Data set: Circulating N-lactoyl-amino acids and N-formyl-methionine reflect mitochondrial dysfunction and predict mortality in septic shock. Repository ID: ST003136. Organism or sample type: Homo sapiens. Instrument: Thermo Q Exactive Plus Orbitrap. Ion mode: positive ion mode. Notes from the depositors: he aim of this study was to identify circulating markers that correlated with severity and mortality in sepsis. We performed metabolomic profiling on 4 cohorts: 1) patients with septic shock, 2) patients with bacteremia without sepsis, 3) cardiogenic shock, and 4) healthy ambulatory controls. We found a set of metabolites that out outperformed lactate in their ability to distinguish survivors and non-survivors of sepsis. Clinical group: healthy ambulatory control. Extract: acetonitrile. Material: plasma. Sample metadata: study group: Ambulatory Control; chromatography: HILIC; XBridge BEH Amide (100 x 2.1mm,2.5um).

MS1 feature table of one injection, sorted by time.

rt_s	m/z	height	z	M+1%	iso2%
409	130.050	1.0e6	-	-	-
409	315.095	1.0e6	-	-	-
409	629.153	3.5e5	-	-	-
409	315.110	2.8e5	-	-	-
409	937.207	1.9e5	-	-	-
409	104.992	1.8e5	-	-	-
409	293.026	1.5e5	-	-	-
409	959.189	1.0e5	-	-	-
409	350.020	9.8e4	-	-	-
409	679.056	8.3e4	-	-	-
409	81.045	7.3e4	-	-	-
409	997.137	6.9e4	-	-	-
409	102.128	6.5e4	-	-	-
409	976.157	5.7e4	-	-	-
409	181.028	5.6e4	-	-	-
409	236.090	5.2e4	-	-	-
409	213.160	3.6e4	-	-	-
410	72.081	1.1e5	-	-	-
410	192.050	7.1e4	-	-	-
412	205.118	1.2e5	-	-	-
412	256.300	1.2e5	-	-	-
412	277.103	1.1e5	-	-	-
412	104.107	7.7e4	-	-	-
412	161.038	5.4e4	-	-	-
413	282.058	1.1e6	1	8	11
413	349.017	7.3e5	-	-	-
413	249.108	6.9e5	-	-	-
413	114.091	5.1e5	-	-	-
413	473.149	5.0e5	-	-	-
413	451.167	4.8e5	1	20	-
413	75.055	4.7e5	-	-	-
413	110.071	3.3e5	-	-	-
413	351.013	3.2e5	-	-	-
413	323.181	2.9e5	-	-	-
413	188.176	2.7e5	-	-	-
413	93.065	2.2e5	-	-	-
413	329.201	1.8e5	-	-	-
413	351.188	1.6e5	-	-	-
413	357.208	1.2e5	-	-	-
413	387.151	1.1e5	-	-	-
413	302.020	1.0e5	-	-	-
413	315.137	9.7e4	-	-	-
413	312.056	6.9e4	-	-	-
413	312.156	6.8e4	-	-	-
413	203.066	6.6e4	-	-	-
413	278.105	6.2e4	-	-	-
413	239.106	5.8e4	-	-	-
413	263.088	5.8e4	-	-	-
413	124.039	5.6e4	-	-	-
413	639.104	4.8e4	-	-	-
413	171.113	4.3e4	-	-	-
413	101.060	4.2e4	-	-	-
413	160.080	3.8e4	-	-	-
413	226.107	3.6e4	-	-	-
413	219.098	2.9e4	-	-	-
414	347.018	4.2e5	-	-	-
414	317.056	4.1e5	-	-	-
414	451.204	2.3e5	1	21	-
414	344.014	2.2e5	-	-	-
414	667.099	2.0e5	-	-	-
414	90.055	1.7e5	-	-	-
414	419.177	1.2e5	-	-	-
414	315.023	1.1e5	-	-	-
414	351.213	1.1e5	-	-	-
414	133.061	1.0e5	-	-	-
414	364.142	7.5e4	-	-	-
414	660.081	6.2e4	-	-	-
414	981.171	6.0e4	-	-	-
414	484.116	5.0e4	-	-	-
414	178.123	4.9e4	-	-	-
414	288.004	3.3e4	-	-	-
414	685.071	3.3e4	-	-	-
415	88.076	4.7e5	-	-	-
415	128.953	3.9e5	-	-	-
415	342.188	3.0e5	-	-	-
415	120.066	2.1e5	-	-	-
415	148.061	1.7e5	-	-	-
415	91.054	1.3e5	-	-	-
415	132.077	1.3e5	-	-	-
415	129.102	1.1e5	-	-	-
415	363.036	7.7e4	-	-	-
415	630.155	6.8e4	-	-	-
415	76.039	4.7e4	-	-	-
415	308.116	4.6e4	-	-	-
415	153.159	3.6e4	-	-	-
416	152.071	7.1e4	-	-	-
416	705.049	6.6e4	-	-	-
416	182.081	6.5e4	-	-	-
416	275.094	5.1e4	-	-	-
416	318.130	4.5e4	-	-	-
416	345.022	4.2e4	-	-	-
416	324.148	3.6e4	-	-	-
416	163.116	3.1e4	-	-	-
417	522.203	2.8e5	1	27	-
417	527.158	1.8e5	-	-	-
417	651.134	1.0e5	-	-	-
417	689.082	9.7e4	-	-	-
417	408.180	9.0e4	-	-	-
417	300.167	8.7e4	-	-	-
417	325.112	7.7e4	-	-	-
417	673.117	5.9e4	-	-	-
417	412.964	5.7e4	-	-	-
417	668.103	5.2e4	-	-	-
417	171.090	4.9e4	-	-	-
417	87.046	4.9e4	-	-	-
417	230.140	3.5e4	-	-	-
417	232.140	3.2e4	-	-	-
417	139.050	3.0e4	-	-	-
419	370.999	8.4e4	-	-	-
419	314.889	7.1e4	-	-	-
419	698.029	6.4e4	-	-	-
419	194.103	6.2e4	-	-	-
419	154.061	4.6e4	-	-	-
419	543.131	3.6e4	-	-	-
419	308.152	3.0e4	-	-	-
420	75.055	4.6e5	-	-	-
420	171.096	2.8e5	-	-	-
420	239.139	8.0e4	-	-	-
420	288.088	4.3e4	-	-	-
421	337.062	9.5e5	1	12	-
421	359.044	3.6e5	-	-	-
421	375.008	3.2e5	-	-	-
421	176.103	2.2e5	-	-	-
421	353.036	1.5e5	-	-	-
421	381.026	1.4e5	-	-	-
421	396.990	1.0e5	-	-	-
421	375.018	9.0e4	-	-	-
421	146.081	8.9e4	-	-	-
421	332.193	8.8e4	-	-	-
421	390.982	8.4e4	-	-	-
421	682.064	6.2e4	-	-	-
421	711.064	5.1e4	-	-	-
421	429.023	3.7e4	-	-	-
421	156.083	3.7e4	-	-	-
421	118.050	3.6e4	-	-	-
422	291.155	3.5e5	1	17	-
422	314.182	1.2e5	-	-	-
422	219.134	9.6e4	-	-	-
422	247.140	8.0e4	-	-	-
422	109.060	7.6e4	-	-	-
422	331.147	7.2e4	-	-	-
422	339.079	6.5e4	-	-	-
422	255.134	4.4e4	-	-	-
422	271.090	3.3e4	-	-	-
423	297.175	2.7e5	-	-	-
423	84.081	7.4e4	-	-	-
423	273.144	4.6e4	-	-	-
423	186.107	3.7e4	-	-	-
423	189.123	3.1e4	-	-	-
425	218.109	7.7e4	-	-	-
425	227.064	6.7e4	-	-	-
425	571.069	3.3e4	-	-	-
425	92.037	2.9e4	-	-	-
426	322.076	6.3e4	-	-	-
426	156.084	4.5e4	-	-	-
426	223.046	4.3e4	-	-	-
426	471.977	3.5e4	-	-	-
427	88.076	5.0e5	-	-	-
427	263.013	4.1e5	-	-	-
427	104.071	3.9e5	-	-	-
427	114.066	3.3e5	-	-	-
427	85.040	1.7e5	-	-	-
427	257.074	1.7e5	-	-	-
427	284.995	1.2e5	-	-	-
427	224.095	8.8e4	-	-	-
427	198.037	7.0e4	-	-	-
427	386.124	4.5e4	-	-	-
427	402.098	4.5e4	-	-	-
427	501.199	4.3e4	-	-	-
427	577.085	3.8e4	-	-	-
427	330.098	3.6e4	-	-	-
427	720.012	3.1e4	-	-	-
428	80.050	3.4e5	-	-	-
428	367.992	2.9e5	-	-	-
428	100.076	1.8e5	-	-	-
428	359.124	1.5e5	-	-	-
428	289.072	5.5e4	-	-	-
428	383.965	5.0e4	-	-	-
428	280.984	4.9e4	-	-	-
428	318.060	4.4e4	-	-	-
428	82.053	3.8e4	-	-	-
428	457.161	3.4e4	-	-	-
430	128.954	8.7e5	-	-	-
430	233.150	3.4e5	-	-	-
430	225.123	1.7e5	-	-	-
430	158.081	5.7e4	-	-	-
430	156.070	5.1e4	-	-	-
431	204.134	1.9e5	-	-	-
431	336.009	5.4e4	-	-	-
431	334.137	3.1e4	-	-	-
432	131.082	8.8e5	-	-	-
432	129.066	3.0e5	-	-	-
432	226.116	9.9e4	-	-	-
432	189.160	5.6e4	-	-	-
432	199.069	4.6e4	-	-	-
432	405.947	4.3e4	-	-	-
432	196.010	3.6e4	-	-	-
432	265.009	3.4e4	-	-	-
432	451.005	3.1e4	-	-	-
432	346.072	2.9e4	-	-	-
433	110.071	1.0e6	1	5	-
433	278.987	3.4e5	-	-	-
433	302.135	2.9e5	1	11	-
433	281.049	8.6e4	-	-	-
433	242.090	8.5e4	-	-	-
433	157.074	6.8e4	-	-	-
433	392.981	4.1e4	-	-	-
433	572.236	3.1e4	-	-	-
435	276.156	1.9e5	-	-	-
435	389.973	1.5e5	-	-	-
435	185.033	1.1e5	-	-	-
435	430.162	9.0e4	1	24	-
435	446.136	5.3e4	-	-	-
435	298.138	5.1e4	-	-	-
435	251.160	5.0e4	-	-	-
435	155.043	4.9e4	-	-	-
435	306.977	4.9e4	-	-	-
435	261.077	3.7e4	-	-	-
436	262.051	1.1e5	-	-	-
436	314.112	4.6e4	-	-	-
436	156.071	4.5e4	-	-	-
436	370.074	4.3e4	-	-	-
436	257.180	4.0e4	-	-	-
437	318.177	8.2e4	-	-	-
440	206.056	1.7e5	-	-	-
440	232.141	3.5e4	-	-	-
441	304.162	1.0e6	1	11	-
441	375.099	9.8e4	1	15	-
441	222.029	6.2e4	-	-	-
441	194.033	5.0e4	-	-	-
441	305.045	3.3e4	-	-	-
441	214.059	3.3e4	-	-	-
442	169.058	1.8e5	-	-	-
442	178.059	1.5e5	-	-	-
442	297.022	4.8e4	-	-	-
442	119.082	4.7e4	-	-	-
442	263.160	4.5e4	-	-	-
442	198.085	4.1e4	-	-	-
442	290.146	4.0e4	-	-	-
442	427.096	3.8e4	-	-	-
442	156.072	3.6e4	-	-	-
442	259.140	2.9e4	-	-	-
444	279.155	9.2e4	-	-	-
444	239.002	8.6e4	-	-	-
444	164.921	7.9e4	-	-	-
444	263.056	5.0e4	-	-	-
444	254.976	4.7e4	-	-	-
444	397.001	3.5e4	-	-	-
444	288.167	3.0e4	-	-	-
445	218.125	3.6e4	-	-	-
446	180.895	3.1e4	-	-	-
448	184.108	6.6e4	-	-	-
449	274.910	3.1e4	-	-	-
450	144.928	5.8e5	-	-	-
450	250.892	6.7e4	-	-	-
450	258.980	3.3e4	-	-	-
451	172.108	4.8e4	-	-	-
451	142.027	4.6e4	-	-	-
451	146.926	4.2e4	-	-	-
451	689.211	3.8e4	-	-	-
453	188.116	8.8e4	-	-	-
453	375.224	6.1e4	-	-	-
454	160.902	9.3e4	-	-	-
454	164.074	7.9e4	-	-	-
454	158.129	6.4e4	-	-	-
454	226.988	4.0e4	-	-	-
454	71.060	3.7e4	-	-	-
455	75.055	4.8e5	-	-	-
455	204.148	2.2e5	-	-	-
455	168.946	1.4e5	-	-	-
455	234.918	1.2e5	-	-	-
455	186.912	9.5e4	-	-	-
455	184.920	8.6e4	-	-	-
455	78.956	7.2e4	-	-	-
455	214.032	6.4e4	-	-	-
455	250.949	3.6e4	-	-	-
455	244.166	3.6e4	-	-	-
455	225.132	3.0e4	-	-	-
457	399.145	2.0e5	1	18	-
457	361.020	7.2e4	-	-	-
461	242.642	6.7e4	-	-	-
463	100.112	2.4e5	-	-	-
463	157.170	3.3e4	-	-	-
467	88.076	4.8e5	-	-	-
468	188.140	2.7e5	-	-	-
468	215.016	4.6e4	-	-	-
468	178.009	3.1e4	-	-	-
468	154.061	3.0e4	-	-	-
471	142.948	4.6e5	-	-	-
471	339.038	1.2e5	-	-	-
471	220.926	1.1e5	-	-	-
471	89.035	9.8e4	-	-	-
471	236.998	8.1e4	-	-	-
471	242.908	4.7e4	-	-	-
471	284.889	3.3e4	-	-	-
471	236.899	2.9e4	-	-	-
472	164.930	3.5e5	-	-	-
472	180.904	1.4e5	-	-	-
472	262.907	5.7e4	-	-	-
472	457.021	4.3e4	-	-	-
472	226.905	3.9e4	-	-	-
472	289.151	3.9e4	-	-	-
472	279.686	3.8e4	-	-	-
472	487.951	3.7e4	-	-	-
477	128.954	1.1e6	-	-	-
477	75.055	4.7e5	-	-	-
477	202.886	4.0e4	-	-	-
477	172.108	4.0e4	-	-	-
479	144.113	2.0e5	-	-	-
479	190.132	1.7e5	-	-	-
479	174.124	1.3e5	-	-	-
479	187.119	3.0e4	-	-	-
480	74.097	8.4e5	-	-	-
480	211.117	1.4e5	-	-	-
480	287.244	6.2e4	-	-	-
480	87.046	5.0e4	-	-	-
480	132.077	5.0e4	-	-	-
480	233.098	4.4e4	-	-	-
480	126.103	3.9e4	-	-	-
481	88.076	5.2e5	-	-	-
481	259.076	5.8e4	-	-	-
481	141.114	4.6e4	-	-	-
482	205.155	7.7e5	1	9	-
482	70.065	5.5e5	1	7	-
482	112.087	2.5e5	-	-	-
482	241.065	1.0e5	-	-	-
482	176.389	7.4e4	-	-	-
482	146.093	7.0e4	-	-	-
482	173.863	7.0e4	-	-	-
482	217.053	6.6e4	-	-	-
482	542.102	6.5e4	-	-	-
482	174.088	6.4e4	-	-	-
482	325.047	6.3e4	-	-	-
482	257.039	5.4e4	-	-	-
482	363.246	4.4e4	-	-	-
482	301.086	3.5e4	-	-	-
484	219.083	7.5e5	1	8	-
484	145.108	2.0e5	-	-	-
484	85.076	1.0e5	-	-	-
484	129.113	8.5e4	-	-	-
484	564.084	4.7e4	-	-	-
484	373.155	4.4e4	-	-	-
484	131.094	4.1e4	-	-	-
484	172.133	3.9e4	-	-	-
484	513.150	3.7e4	-	-	-
484	389.128	3.6e4	-	-	-
484	195.121	3.3e4	-	-	-
485	158.092	9.3e5	-	-	-
485	213.075	4.5e5	1	10	-
485	371.212	3.9e5	1	15	-
485	235.057	2.3e5	-	-	-
485	112.087	2.3e5	-	-	-
485	177.061	2.0e5	-	-	-
485	393.194	1.2e5	-	-	-
485	179.090	1.1e5	-	-	-
485	295.078	1.1e5	-	-	-
485	253.096	9.5e4	-	-	-
485	99.067	8.4e4	-	-	-
485	520.120	8.0e4	1	52	-
485	489.192	7.9e4	-	-	-
485	491.169	7.8e4	-	-	-
485	511.174	7.1e4	-	-	-
485	415.176	6.6e4	-	-	-
485	351.173	4.9e4	-	-	-
485	333.034	4.9e4	-	-	-
485	193.035	4.2e4	-	-	-
485	128.082	3.8e4	-	-	-
485	409.168	3.8e4	-	-	-
485	387.186	3.8e4	-	-	-
485	128.095	3.6e4	-	-	-
485	385.228	3.5e4	-	-	-
485	150.027	2.9e4	-	-	-
486	80.049	3.1e5	-	-	-
486	144.982	2.8e5	-	-	-
486	155.079	1.9e5	-	-	-
486	157.108	1.9e5	-	-	-
486	87.046	3.7e4	-	-	-
486	533.155	3.6e4	-	-	-
486	117.068	3.4e4	-	-	-
486	105.074	3.0e4	-	-	-
487	158.093	8.8e5	1	8	-
487	246.181	7.8e5	1	14	-
487	191.139	7.0e5	1	9	-
487	75.055	4.6e5	-	-	-
487	84.044	2.6e5	-	-	-
487	252.134	1.5e5	-	-	-
487	365.188	1.4e5	-	-	-
487	114.103	1.2e5	-	-	-
487	87.079	7.5e4	-	-	-
487	387.170	6.1e4	-	-	-
487	173.103	4.9e4	-	-	-
487	116.082	4.0e4	-	-	-
487	343.206	3.9e4	-	-	-
487	122.096	3.9e4	-	-	-
487	134.071	3.3e4	-	-	-
489	131.090	7.0e5	1	7	-
489	129.102	6.1e5	1	6	-
489	175.109	4.6e5	-	-	-
489	175.093	2.0e5	-	-	-
489	175.134	1.7e5	-	-	-
